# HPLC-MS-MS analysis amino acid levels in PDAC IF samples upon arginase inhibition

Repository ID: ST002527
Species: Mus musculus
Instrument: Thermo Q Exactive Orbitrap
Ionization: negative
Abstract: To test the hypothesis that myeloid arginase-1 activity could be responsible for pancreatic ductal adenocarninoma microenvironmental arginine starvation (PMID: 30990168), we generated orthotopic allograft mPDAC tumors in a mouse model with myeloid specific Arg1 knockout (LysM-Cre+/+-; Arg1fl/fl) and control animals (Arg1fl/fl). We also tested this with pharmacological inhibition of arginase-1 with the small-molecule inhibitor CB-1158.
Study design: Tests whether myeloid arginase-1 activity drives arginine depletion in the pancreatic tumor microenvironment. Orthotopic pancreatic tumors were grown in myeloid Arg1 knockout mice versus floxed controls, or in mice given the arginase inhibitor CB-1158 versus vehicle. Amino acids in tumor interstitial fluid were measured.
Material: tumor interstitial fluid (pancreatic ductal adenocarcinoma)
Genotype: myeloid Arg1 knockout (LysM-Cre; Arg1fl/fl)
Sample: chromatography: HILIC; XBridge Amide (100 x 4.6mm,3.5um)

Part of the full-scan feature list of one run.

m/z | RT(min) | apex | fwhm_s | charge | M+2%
207.0122 | 4.24 | 1.3e5 | 13 | - | -
293.1758 | 4.24 | 7.6e4 | 10 | 1 | -
149.1336 | 4.24 | 6.9e4 | 12 | - | -
209.1183 | 4.24 | 6.6e4 | 13 | - | -
156.9839 | 4.24 | 3.9e4 | 21 | - | -
196.9943 | 4.24 | 2.9e4 | 19 | - | -
193.1234 | 4.27 | 4.4e5 | 12 | 1 | -
318.7375 | 4.27 | 3.1e5 | 13 | - | -
360.7149 | 4.27 | 2.7e5 | 25 | - | -
259.8131 | 4.27 | 2.3e5 | 20 | - | -
163.1129 | 4.27 | 1.7e5 | 10 | 1 | -
183.1391 | 4.27 | 1.2e5 | 13 | - | -
311.2229 | 4.27 | 1.1e5 | 22 | - | -
279.1238 | 4.27 | 9.7e4 | 13 | - | -
275.1419 | 4.27 | 5.9e4 | 13 | - | -
380.7142 | 4.27 | 5.7e4 | 7 | - | -
450.3588 | 4.27 | 4.8e4 | 9 | - | -
207.1026 | 4.27 | 4.5e4 | 13 | - | -
337.1424 | 4.27 | 3.9e4 | 12 | - | -
321.1683 | 4.27 | 3.1e4 | 7 | - | -
122.0725 | 4.27 | 3.0e4 | 51 | - | -
141.0245 | 4.27 | 2.9e4 | 24 | - | -
203.0231 | 4.27 | 2.3e4 | 19 | - | -
246.9920 | 4.27 | 2.3e4 | 9 | - | -
119.0394 | 4.27 | 2.2e4 | 12 | - | -
135.0312 | 4.27 | 1.6e4 | 10 | - | -
215.8377 | 4.29 | 3.0e5 | 14 | - | -
362.7146 | 4.29 | 2.5e5 | 25 | - | -
217.8359 | 4.29 | 1.2e5 | 14 | - | -
116.9345 | 4.29 | 1.2e5 | 44 | - | -
265.1808 | 4.29 | 7.8e4 | 22 | - | -
286.9119 | 4.29 | 6.6e4 | 18 | - | -
449.1507 | 4.29 | 3.1e4 | 9 | - | -
269.1393 | 4.29 | 2.9e4 | 16 | - | -
181.0509 | 4.29 | 2.7e4 | 7 | - | -
194.9557 | 4.29 | 2.6e4 | 21 | - | -
177.0407 | 4.29 | 2.2e4 | 18 | - | -
169.0142 | 4.29 | 2.1e4 | 9 | - | -
124.9993 | 4.29 | 1.8e4 | 19 | - | -
277.1396 | 4.29 | 1.8e4 | 12 | - | -
156.9379 | 4.29 | 1.7e4 | 13 | - | -
300.8703 | 4.29 | 1.6e4 | 6 | - | -
114.9363 | 4.32 | 2.4e5 | 32 | - | -
185.0279 | 4.32 | 8.5e4 | 11 | - | -
225.0076 | 4.32 | 5.4e4 | 11 | - | -
252.9785 | 4.32 | 3.0e4 | 16 | - | -
141.9969 | 4.32 | 3.0e4 | 10 | - | -
288.9087 | 4.32 | 2.9e4 | 13 | - | -
331.0955 | 4.32 | 2.9e4 | 9 | - | -
279.9952 | 4.32 | 2.7e4 | 7 | - | -
143.0544 | 4.32 | 1.8e4 | 22 | - | -
195.0665 | 4.32 | 1.7e4 | 13 | - | -
208.9347 | 4.34 | 4.7e5 | 19 | - | -
210.9316 | 4.34 | 1.9e5 | 19 | - | -
429.3016 | 4.34 | 1.3e5 | 10 | 1 | -
278.9949 | 4.34 | 6.5e4 | 7 | - | -
489.3222 | 4.34 | 5.7e4 | 10 | 1 | -
133.9919 | 4.34 | 5.5e4 | 14 | - | -
315.1965 | 4.34 | 4.8e4 | 14 | - | -
422.3278 | 4.34 | 4.6e4 | 7 | - | -
227.1655 | 4.34 | 4.5e4 | 16 | - | -
203.0020 | 4.34 | 3.7e4 | 11 | - | -
287.0021 | 4.34 | 3.4e4 | 38 | - | -
377.2006 | 4.34 | 2.9e4 | 12 | - | -
161.0973 | 4.34 | 2.7e4 | 7 | - | -
257.2124 | 4.34 | 2.6e4 | 12 | - | -
336.9712 | 4.34 | 2.3e4 | 18 | - | -
244.0286 | 4.34 | 2.2e4 | 10 | - | -
355.1403 | 4.34 | 2.1e4 | 7 | - | -
224.8035 | 4.36 | 5.1e5 | 14 | - | -
237.1496 | 4.36 | 4.1e5 | 9 | 1 | -
226.8013 | 4.36 | 3.4e5 | 14 | - | -
313.2386 | 4.36 | 2.6e5 | 8 | 1 | -
261.8128 | 4.36 | 2.0e5 | 20 | - | -
157.0870 | 4.36 | 1.8e5 | 11 | - | -
236.0784 | 4.36 | 1.6e5 | 9 | - | -
149.0009 | 4.36 | 9.9e4 | 8 | - | -
228.7987 | 4.36 | 7.7e4 | 13 | - | -
167.8368 | 4.36 | 7.7e4 | 13 | - | -
188.1115 | 4.36 | 3.6e4 | 8 | - | -
162.8392 | 4.36 | 2.7e4 | 22 | - | -
127.0765 | 4.36 | 1.8e4 | 10 | - | -
244.1376 | 4.39 | 3.0e5 | 8 | - | -
306.9240 | 4.39 | 2.9e5 | 8 | - | -
248.0800 | 4.39 | 1.3e5 | 8 | 2 | -
167.0202 | 4.39 | 1.2e5 | 10 | - | -
248.1447 | 4.39 | 9.1e4 | 7 | - | -
349.2155 | 4.39 | 8.4e4 | 8 | - | -
147.1180 | 4.39 | 8.3e4 | 10 | - | -
315.2545 | 4.39 | 6.8e4 | 11 | - | -
171.8317 | 4.39 | 4.4e4 | 11 | - | -
227.0415 | 4.39 | 4.2e4 | 9 | - | -
461.1299 | 4.39 | 4.0e4 | 7 | - | -
315.7343 | 4.39 | 3.7e4 | 8 | - | -
191.1079 | 4.39 | 3.5e4 | 25 | - | -
197.0489 | 4.39 | 3.5e4 | 16 | - | -
313.7364 | 4.39 | 3.2e4 | 10 | - | -
263.1655 | 4.39 | 2.8e4 | 17 | - | -
119.0306 | 4.39 | 2.7e4 | 56 | - | -
160.8420 | 4.39 | 2.7e4 | 23 | - | -
120.0204 | 4.39 | 2.4e4 | 54 | - | -
180.0417 | 4.39 | 2.4e4 | 107 | - | -
497.1669 | 4.39 | 2.3e4 | 7 | - | -
181.1235 | 4.39 | 2.3e4 | 8 | - | -
268.0230 | 4.39 | 1.8e4 | 7 | - | -
483.1769 | 4.41 | 3.9e5 | 9 | 1 | 7
125.9001 | 4.41 | 3.2e5 | 31 | - | -
135.8948 | 4.41 | 2.5e5 | 9 | - | -
467.2031 | 4.41 | 2.0e5 | 7 | - | -
481.1877 | 4.41 | 1.4e5 | 9 | - | -
155.1079 | 4.41 | 1.3e5 | 16 | - | -
459.1325 | 4.41 | 1.2e5 | 9 | - | -
288.1817 | 4.41 | 1.2e5 | 9 | - | -
132.9003 | 4.41 | 1.1e5 | 7 | - | -
264.1372 | 4.41 | 8.0e4 | 10 | - | -
137.8919 | 4.41 | 7.1e4 | 6 | - | -
153.8687 | 4.41 | 7.1e4 | 6 | - | -
429.2268 | 4.41 | 7.0e4 | 7 | - | -
96.3019 | 4.41 | 5.9e4 | 9 | - | -
223.7984 | 4.41 | 5.8e4 | 9 | - | -
485.1254 | 4.41 | 5.6e4 | 6 | - | -
225.0168 | 4.41 | 5.6e4 | 10 | - | -
443.1586 | 4.41 | 4.5e4 | 9 | - | -
121.0392 | 4.41 | 3.6e4 | 35 | - | -
221.8006 | 4.41 | 3.6e4 | 7 | - | -
225.7960 | 4.41 | 3.4e4 | 7 | - | -
407.2445 | 4.41 | 3.2e4 | 6 | - | -
160.8686 | 4.41 | 3.0e4 | 13 | - | -
463.3437 | 4.41 | 2.9e4 | 7 | - | -
153.0559 | 4.41 | 2.8e4 | 10 | - | -
147.9467 | 4.41 | 2.7e4 | 41 | - | -
253.1809 | 4.41 | 2.5e4 | 10 | - | -
78.9573 | 4.41 | 2.3e4 | 6 | - | -
312.2263 | 4.41 | 1.9e4 | 19 | - | -
266.1343 | 4.41 | 1.8e4 | 6 | - | -
222.0173 | 4.41 | 1.6e4 | 6 | - | -
165.0194 | 4.43 | 1.8e5 | 13 | - | -
167.1078 | 4.43 | 1.4e5 | 11 | - | -
169.8341 | 4.43 | 1.0e5 | 11 | - | -
99.0087 | 4.43 | 9.2e4 | 28 | - | -
96.9697 | 4.43 | 6.1e4 | 14 | - | -
199.0071 | 4.43 | 6.1e4 | 10 | - | -
249.1265 | 4.43 | 5.0e4 | 6 | - | -
242.0072 | 4.43 | 3.4e4 | 17 | - | -
311.1267 | 4.43 | 2.0e4 | 6 | - | -
194.9106 | 4.46 | 2.7e4 | 20 | - | -
139.0071 | 4.46 | 2.7e4 | 7 | - | -
149.0245 | 4.46 | 2.2e4 | 36 | - | -
391.2859 | 4.46 | 2.1e4 | 11 | - | -
138.8603 | 4.46 | 1.9e4 | 10 | - | -
171.0122 | 4.48 | 1.3e5 | 9 | - | -
230.1220 | 4.48 | 6.1e4 | 6 | - | -
177.0922 | 4.48 | 5.5e4 | 6 | - | -
377.1613 | 4.48 | 4.1e4 | 6 | - | -
263.0691 | 4.48 | 3.6e4 | 7 | - | -
251.1291 | 4.48 | 3.5e4 | 9 | - | -
267.1599 | 4.48 | 2.3e4 | 7 | - | -
297.1346 | 4.50 | 4.3e5 | 7 | 1 | -
185.1184 | 4.50 | 3.9e5 | 7 | 1 | -
143.1078 | 4.50 | 3.3e5 | 9 | 1 | -
253.1447 | 4.50 | 2.8e5 | 7 | 1 | -
211.1340 | 4.50 | 2.4e5 | 7 | - | -
121.1023 | 4.50 | 1.5e5 | 7 | - | -
252.1606 | 4.50 | 1.0e5 | 7 | - | -
115.0765 | 4.50 | 9.4e4 | 10 | - | -
458.3493 | 4.50 | 8.8e4 | 6 | - | -
183.1027 | 4.50 | 7.8e4 | 7 | - | -
387.1666 | 4.50 | 5.9e4 | 9 | - | -
283.1915 | 4.50 | 5.8e4 | 10 | - | -
457.3331 | 4.50 | 5.2e4 | 6 | - | -
215.0149 | 4.50 | 4.9e4 | 25 | - | -
221.0820 | 4.50 | 4.8e4 | 6 | - | -
285.2072 | 4.50 | 4.7e4 | 6 | - | -
329.2338 | 4.50 | 4.4e4 | 6 | - | -
201.1498 | 4.50 | 4.4e4 | 7 | - | -
281.1760 | 4.50 | 3.3e4 | 11 | - | -
186.0774 | 4.50 | 3.2e4 | 25 | - | -
287.2227 | 4.50 | 3.0e4 | 9 | - | -
225.1496 | 4.50 | 2.6e4 | 7 | - | -
153.0228 | 4.50 | 2.2e4 | 6 | - | -
269.0433 | 4.50 | 1.9e4 | 6 | - | -
239.1289 | 4.50 | 1.8e4 | 14 | - | -
163.0766 | 4.53 | 5.0e5 | 7 | 1 | -
351.2181 | 4.53 | 4.5e5 | 7 | 1 | -
357.1559 | 4.53 | 3.5e5 | 9 | 1 | -
187.0402 | 4.53 | 3.4e5 | 7 | 1 | -
151.0401 | 4.53 | 3.2e5 | 19 | 1 | -
387.1947 | 4.53 | 1.9e5 | 9 | 1 | 34
436.2838 | 4.53 | 1.4e5 | 7 | - | -
159.0664 | 4.53 | 1.1e5 | 9 | - | -
190.9487 | 4.53 | 1.1e5 | 9 | - | -
163.0402 | 4.53 | 9.5e4 | 10 | - | -
226.1448 | 4.53 | 8.3e4 | 6 | - | -
462.2994 | 4.53 | 6.0e4 | 7 | - | -
173.1183 | 4.53 | 5.2e4 | 10 | - | -
250.1448 | 4.53 | 5.2e4 | 7 | - | -
199.1341 | 4.53 | 5.0e4 | 22 | - | -
329.1905 | 4.53 | 4.5e4 | 6 | - | -
464.3149 | 4.53 | 4.2e4 | 9 | - | -
156.9843 | 4.53 | 3.9e4 | 25 | - | -
228.1603 | 4.53 | 3.6e4 | 16 | - | -
353.2339 | 4.53 | 3.6e4 | 6 | - | -
243.0275 | 4.53 | 3.4e4 | 31 | - | -
270.2074 | 4.53 | 3.0e4 | 6 | - | -
257.1759 | 4.53 | 2.9e4 | 9 | - | -
227.1290 | 4.53 | 2.1e4 | 6 | - | -
147.0300 | 4.53 | 2.0e4 | 35 | - | -
197.1185 | 4.53 | 1.6e4 | 15 | - | -
188.9517 | 4.55 | 1.3e5 | 9 | - | -
172.9580 | 4.55 | 1.1e5 | 24 | - | -
267.0904 | 4.55 | 5.3e4 | 16 | - | -
270.7784 | 4.55 | 4.8e4 | 22 | - | -
196.9944 | 4.55 | 4.5e4 | 16 | - | -
107.0502 | 4.55 | 4.3e4 | 10 | - | -
217.0117 | 4.55 | 3.3e4 | 12 | - | -
232.9794 | 4.55 | 2.9e4 | 12 | - | -
309.0745 | 4.55 | 2.7e4 | 6 | - | -
362.9684 | 4.55 | 2.4e4 | 9 | - | -
183.0333 | 4.55 | 2.3e4 | 9 | - | -
145.0871 | 4.55 | 2.0e4 | 26 | - | -
365.2467 | 4.55 | 1.9e4 | 9 | - | -
198.0408 | 4.55 | 1.7e4 | 13 | - | -
159.0300 | 4.55 | 1.5e4 | 10 | - | -
173.0044 | 4.58 | 3.4e5 | 13 | - | -
226.9965 | 4.58 | 2.0e5 | 13 | - | -
191.0198 | 4.58 | 1.2e5 | 18 | - | -
175.0013 | 4.58 | 1.1e5 | 16 | - | -
263.0407 | 4.58 | 6.1e4 | 18 | - | -
124.9915 | 4.58 | 5.8e4 | 12 | - | -
132.9544 | 4.58 | 5.4e4 | 56 | - | -
226.0123 | 4.58 | 3.1e4 | 18 | - | -
393.2780 | 4.58 | 2.4e4 | 6 | - | -
185.0458 | 4.58 | 2.2e4 | 9 | - | -
154.9475 | 4.58 | 1.8e4 | 19 | - | -
166.9839 | 4.58 | 1.7e4 | 30 | - | -
201.0256 | 4.60 | 2.3e5 | 22 | 1 | 12
156.9124 | 4.60 | 1.4e5 | 314 | - | -
228.9934 | 4.60 | 7.0e4 | 13 | - | -
299.0065 | 4.60 | 7.0e4 | 16 | - | -
252.9786 | 4.60 | 5.9e4 | 15 | - | -
203.9972 | 4.60 | 4.0e4 | 22 | - | -
220.9959 | 4.60 | 3.6e4 | 44 | - | -
150.0562 | 4.60 | 3.0e4 | 31 | - | -
168.9143 | 4.60 | 2.4e4 | 19 | - | -
154.0372 | 4.60 | 2.3e4 | 19 | - | -
263.0229 | 4.60 | 2.2e4 | 15 | - | -
140.9978 | 4.60 | 2.1e4 | 35 | - | -
156.9378 | 4.60 | 1.8e4 | 24 | - | -
190.0358 | 4.60 | 1.7e4 | 7 | - | -
250.9816 | 4.63 | 1.5e5 | 13 | - | -
141.0228 | 4.63 | 9.5e4 | 65 | - | -
171.0275 | 4.63 | 4.8e4 | 24 | - | -
192.9134 | 4.63 | 3.9e4 | 19 | - | -
112.9993 | 4.63 | 2.6e4 | 122 | - | -
352.9454 | 4.63 | 2.2e4 | 34 | - | -
293.0287 | 4.63 | 2.2e4 | 6 | - | -
236.9711 | 4.63 | 2.2e4 | 37 | - | -
89.0151 | 4.63 | 2.0e4 | 40 | - | -
320.9972 | 4.63 | 1.9e4 | 21 | - | -
151.0515 | 4.63 | 1.5e4 | 9 | - | -
300.9216 | 4.65 | 3.6e5 | 10 | - | -
84.9516 | 4.65 | 1.9e5 | 19 | - | -
141.0115 | 4.65 | 7.0e4 | 23 | - | -
130.9442 | 4.65 | 7.0e4 | 19 | - | -
241.0120 | 4.65 | 5.1e4 | 16 | - | -
209.9343 | 4.65 | 4.2e4 | 21 | - | -
124.9993 | 4.65 | 3.2e4 | 27 | - | -
288.9089 | 4.65 | 3.2e4 | 16 | - | -
236.9529 | 4.65 | 2.3e4 | 52 | - | -
328.9591 | 4.65 | 2.0e4 | 12 | - | -
396.9836 | 4.65 | 1.9e4 | 13 | - | -
243.0092 | 4.65 | 1.9e4 | 15 | - | -
412.9576 | 4.65 | 1.8e4 | 19 | - | -
157.0056 | 4.65 | 1.8e4 | 25 | - | -
212.9872 | 4.65 | 1.6e4 | 25 | - | -
170.9113 | 4.65 | 1.5e4 | 15 | - | -
135.9711 | 4.68 | 3.5e5 | 54 | - | -
192.9587 | 4.68 | 1.1e5 | 22 | - | -
169.8776 | 4.68 | 9.4e4 | 19 | - | -
314.9802 | 4.68 | 7.4e4 | 21 | - | -
286.9119 | 4.68 | 6.3e4 | 21 | - | -
283.0404 | 4.68 | 5.1e4 | 16 | - | -
156.9842 | 4.68 | 4.7e4 | 34 | - | -
232.9248 | 4.68 | 3.9e4 | 25 | - | -
142.9987 | 4.68 | 3.8e4 | 16 | - | -
258.9676 | 4.68 | 3.7e4 | 21 | - | -
208.9756 | 4.68 | 3.6e4 | 24 | - | -
201.9817 | 4.68 | 3.3e4 | 30 | - | -
194.9557 | 4.68 | 3.2e4 | 25 | - | -
336.9712 | 4.68 | 3.1e4 | 19 | - | -
268.9013 | 4.68 | 2.3e4 | 13 | - | -
231.9921 | 4.68 | 2.2e4 | 22 | - | -
112.8961 | 4.68 | 2.2e4 | 33 | - | -
100.9336 | 4.68 | 1.9e4 | 15 | - | -
326.1110 | 4.68 | 1.8e4 | 41 | - | -
154.0512 | 4.68 | 1.6e4 | 27 | - | -
137.9670 | 4.68 | 1.5e4 | 22 | - | -
155.0463 | 4.68 | 1.4e4 | 7 | - | -
187.0146 | 4.68 | 1.4e4 | 16 | - | -
114.9363 | 4.70 | 1.7e5 | 10 | - | -
256.9707 | 4.70 | 1.1e5 | 22 | - | -
267.0275 | 4.70 | 7.2e4 | 19 | - | -
249.0073 | 4.70 | 6.0e4 | 13 | - | -
138.0562 | 4.70 | 5.6e4 | 22 | - | -
268.7788 | 4.70 | 4.9e4 | 18 | - | -
210.9898 | 4.70 | 3.5e4 | 48 | - | -
144.9699 | 4.70 | 2.4e4 | 19 | - | -
187.0016 | 4.70 | 1.9e4 | 38 | - | -
230.9235 | 4.70 | 1.8e4 | 33 | - | -
312.9264 | 4.70 | 1.7e4 | 21 | - | -
129.0607 | 4.70 | 1.7e4 | 12 | - | -
277.1810 | 4.70 | 1.5e4 | 9 | - | -
152.9962 | 4.72 | 1.5e4 | 16 | - | -
74.0249 | 4.75 | 3.5e5 | 153 | - | -
278.0007 | 4.75 | 2.0e4 | 15 | - | -
180.0879 | 4.75 | 1.9e4 | 34 | - | -
282.0467 | 4.75 | 1.7e4 | 21 | - | -
130.0922 | 4.75 | 1.5e4 | 12 | - | -
141.0124 | 4.77 | 8.4e4 | 27 | - | -
156.9978 | 4.77 | 7.3e4 | 73 | - | -
156.9850 | 4.77 | 4.4e4 | 30 | - | -
167.9319 | 4.77 | 3.7e4 | 18 | - | -
157.8721 | 4.77 | 2.5e4 | 10 | - | -
119.0394 | 4.77 | 2.4e4 | 60 | - | -
141.0357 | 4.77 | 2.2e4 | 22 | - | -
77.0287 | 4.77 | 1.7e4 | 54 | - | -
104.0353 | 4.77 | 1.6e4 | 53 | - | -
155.8742 | 4.80 | 4.0e4 | 16 | - | -
129.0608 | 4.80 | 2.2e4 | 16 | - | -
125.0435 | 4.80 | 1.8e4 | 22 | - | -
114.9206 | 4.80 | 1.7e4 | 41 | - | -
134.8653 | 4.82 | 3.2e5 | 59 | - | -
109.0043 | 4.82 | 4.4e4 | 142 | - | -
157.0441 | 4.82 | 1.9e4 | 30 | - | -
214.0333 | 4.82 | 1.8e4 | 12 | - | -
131.0601 | 4.82 | 1.6e4 | 27 | - | -
209.0678 | 4.82 | 1.4e4 | 13 | - | -
74.0330 | 4.82 | 1.4e4 | 15 | - | -
160.9079 | 4.82 | 1.4e4 | 16 | - | -
114.9363 | 4.87 | 1.2e5 | 7 | - | -
150.0021 | 4.90 | 1.5e4 | 15 | - | -
132.8679 | 4.92 | 4.6e5 | 60 | - | -
119.9470 | 4.92 | 2.8e5 | 47 | - | -
169.8341 | 4.92 | 1.9e5 | 33 | - | -
167.8369 | 4.92 | 1.6e5 | 31 | - | -
136.8632 | 4.92 | 1.1e5 | 62 | - | -
171.8317 | 4.92 | 8.4e4 | 33 | - | -
158.8710 | 4.92 | 5.8e4 | 38 | - | -
235.9536 | 4.92 | 5.3e4 | 22 | - | -
60.0196 | 4.92 | 4.1e4 | 37 | - | -
208.9942 | 4.92 | 3.2e4 | 46 | - | -
66.0113 | 4.92 | 2.1e4 | 54 | - | -
162.8661 | 4.92 | 2.0e4 | 34 | - | -
176.8435 | 4.92 | 2.0e4 | 40 | - | -
313.9310 | 4.92 | 1.8e4 | 12 | - | -
163.8404 | 4.92 | 1.6e4 | 30 | - | -
307.2643 | 4.92 | 1.5e4 | 19 | - | -
146.9856 | 4.92 | 1.3e4 | 27 | - | -
155.0464 | 4.92 | 1.3e4 | 13 | - | -
117.9759 | 4.92 | 1.3e4 | 21 | - | -
208.9777 | 4.95 | 2.8e4 | 16 | - | -
165.8375 | 4.95 | 2.1e4 | 18 | - | -
103.0149 | 4.95 | 1.5e4 | 18 | - | -
160.8420 | 4.97 | 1.7e4 | 40 | - | -
159.9393 | 5.00 | 5.1e4 | 57 | - | -
194.9060 | 5.00 | 3.4e4 | 47 | - | -
97.0406 | 5.02 | 2.6e4 | 145 | - | -
119.0308 | 5.02 | 2.5e4 | 114 | - | -
156.9384 | 5.02 | 1.4e4 | 16 | - | -
483.1766 | 5.05 | 3.0e4 | 15 | - | -
134.8893 | 5.05 | 2.8e4 | 16 | - | -
156.9448 | 5.05 | 1.9e4 | 41 | - | -
121.1023 | 5.05 | 1.4e4 | 12 | - | -
233.0182 | 5.05 | 1.4e4 | 19 | - | -
130.0824 | 5.05 | 1.3e4 | 21 | - | -
169.8776 | 5.07 | 1.0e5 | 9 | - | -
106.0410 | 5.07 | 4.1e4 | 88 | - | -
89.0026 | 5.07 | 2.6e4 | 28 | - | -
89.0479 | 5.07 | 2.3e4 | 7 | - | -
284.9922 | 5.07 | 2.3e4 | 32 | - | -
121.9441 | 5.10 | 1.1e5 | 44 | - | -
141.0117 | 5.10 | 7.2e4 | 46 | - | -
160.8684 | 5.10 | 5.0e4 | 37 | - | -
127.9966 | 5.10 | 1.7e4 | 38 | - | -
434.2667 | 5.10 | 1.5e4 | 16 | - | -
220.0180 | 5.10 | 1.4e4 | 22 | - | -
100.0404 | 5.10 | 1.3e4 | 13 | - | -
110.9758 | 5.12 | 2.8e5 | 35 | - | -
173.8290 | 5.12 | 2.6e4 | 32 | - | -
108.0455 | 5.12 | 1.6e4 | 34 | - | -
147.9631 | 5.15 | 2.3e4 | 22 | - | -
65.0162 | 5.15 | 1.9e4 | 12 | - | -
158.9119 | 5.17 | 3.4e5 | 110 | - | -
160.9115 | 5.17 | 3.0e5 | 139 | 1 | -
143.9915 | 5.17 | 1.6e5 | 29 | - | -
114.9363 | 5.17 | 1.4e5 | 32 | - | -
130.9922 | 5.17 | 9.4e4 | 26 | - | -
164.9381 | 5.17 | 3.2e4 | 18 | - | -
182.9302 | 5.17 | 3.1e4 | 18 | - | -
189.8615 | 5.17 | 2.9e4 | 21 | - | -
